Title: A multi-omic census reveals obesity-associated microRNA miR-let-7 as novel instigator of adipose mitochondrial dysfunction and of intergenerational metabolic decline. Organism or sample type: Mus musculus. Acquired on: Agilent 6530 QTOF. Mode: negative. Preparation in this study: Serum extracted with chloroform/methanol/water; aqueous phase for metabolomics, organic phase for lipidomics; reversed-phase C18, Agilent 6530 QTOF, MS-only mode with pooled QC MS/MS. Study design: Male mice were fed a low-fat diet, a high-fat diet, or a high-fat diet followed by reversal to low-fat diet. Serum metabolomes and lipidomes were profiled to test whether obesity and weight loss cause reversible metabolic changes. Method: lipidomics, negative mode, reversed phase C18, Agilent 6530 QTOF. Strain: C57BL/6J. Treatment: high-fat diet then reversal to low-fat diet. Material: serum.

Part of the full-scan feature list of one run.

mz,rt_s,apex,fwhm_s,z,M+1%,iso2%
352.210,849,1.9e3,3,-,-,-
538.022,849,1.3e3,3,-,-,-
101.017,849,1.9e3,7,-,-,-
134.048,849,1.4e3,5,-,-,-
404.989,849,1.1e3,5,-,-,-
363.135,849,1.1e3,4,-,-,-
181.071,850,1.6e3,9,-,-,-
212.100,850,1.4e3,13,-,-,-
827.036,850,1.4e3,4,-,-,-
569.001,850,1.2e3,7,-,-,-
359.183,850,1.2e3,7,-,-,-
739.014,850,1.1e3,33,-,-,-
401.126,850,1.1e3,14,-,-,-
693.008,850,2.3e3,7,-,-,-
219.005,850,1.1e3,5,-,-,-
253.034,851,1.6e3,2,-,-,-
241.096,851,1.5e3,15,-,-,-
195.085,851,1.3e3,4,-,-,-
1116.984,851,1.1e3,12,-,-,-
370.008,851,1.5e3,8,-,-,-
179.061,851,1.4e3,36,-,-,-
1176.991,851,1.2e3,15,-,-,-
138.019,851,1.1e3,5,-,-,-
446.981,852,2.9e3,4,-,-,-
283.030,852,2.8e3,7,-,-,-
531.022,852,1.3e3,9,-,-,-
337.231,852,1.3e3,40,-,-,-
341.107,852,1.7e3,15,-,-,-
939.010,852,1.3e3,26,-,-,-
325.181,852,1.2e3,6,-,-,-
294.183,852,1.1e3,3,-,-,-
486.987,853,1.3e3,3,-,-,-
225.996,854,2.0e3,34,-,-,-
512.352,854,1.2e3,90,-,-,-
1045.023,854,1.1e3,34,-,-,-
146.970,854,1.5e3,18,-,-,-
676.985,855,1.2e3,24,-,-,-
370.016,855,1.1e3,10,-,-,-
382.133,855,1.5e3,5,-,-,-
896.991,855,1.2e3,5,-,-,-
353.210,856,1.1e3,6,-,-,-
226.983,856,1.1e3,3,-,-,-
159.076,856,2.9e3,8,-,-,-
881.033,856,1.4e3,19,-,-,-
457.009,856,1.1e3,4,-,-,-
303.003,857,1.3e3,27,-,-,-
438.972,857,1.6e3,5,-,-,-
142.116,857,1.5e3,14,-,-,-
179.063,857,1.2e3,4,-,-,-
560.994,858,1.4e3,11,-,-,-
197.963,858,1.3e3,13,-,-,-
1061.002,858,1.1e3,64,-,-,-
309.170,858,1.4e3,13,-,-,-
169.061,858,1.1e3,12,-,-,-
101.003,859,2.6e3,11,-,-,-
422.131,859,1.9e3,24,-,-,-
650.995,859,1.5e3,22,-,-,-
198.040,859,1.2e3,6,-,-,-
422.991,860,1.2e3,12,-,-,-
769.005,861,1.9e3,44,-,-,-
288.996,861,1.6e3,3,-,-,-
341.113,861,1.4e3,5,-,-,-
486.993,861,1.4e3,14,-,-,-
547.018,861,1.3e3,36,-,-,-
179.059,861,1.2e3,5,-,-,-
657.018,861,1.1e3,30,-,-,-
613.020,862,2.0e3,9,-,-,-
456.999,862,1.3e3,7,-,-,-
301.011,862,1.2e3,3,-,-,-
381.158,862,1.2e3,3,-,-,-
241.094,863,1.5e3,5,-,-,-
285.033,863,1.1e3,5,-,-,-
113.072,863,3.1e3,4,-,-,-
438.967,863,1.7e3,6,-,-,-
170.009,863,1.2e3,27,-,-,-
212.102,864,1.2e3,7,-,-,-
1038.025,864,1.2e3,40,-,-,-
446.208,864,1.1e3,5,-,-,-
363.140,864,1.2e3,7,-,-,-
650.991,865,1.4e3,5,-,-,-
139.008,865,1.4e3,15,-,-,-
183.078,865,1.1e3,6,-,-,-
531.015,866,1.5e3,30,-,-,-
457.002,866,1.3e3,6,-,-,-
203.101,866,1.2e3,8,-,-,-
179.064,868,1.4e3,4,-,-,-
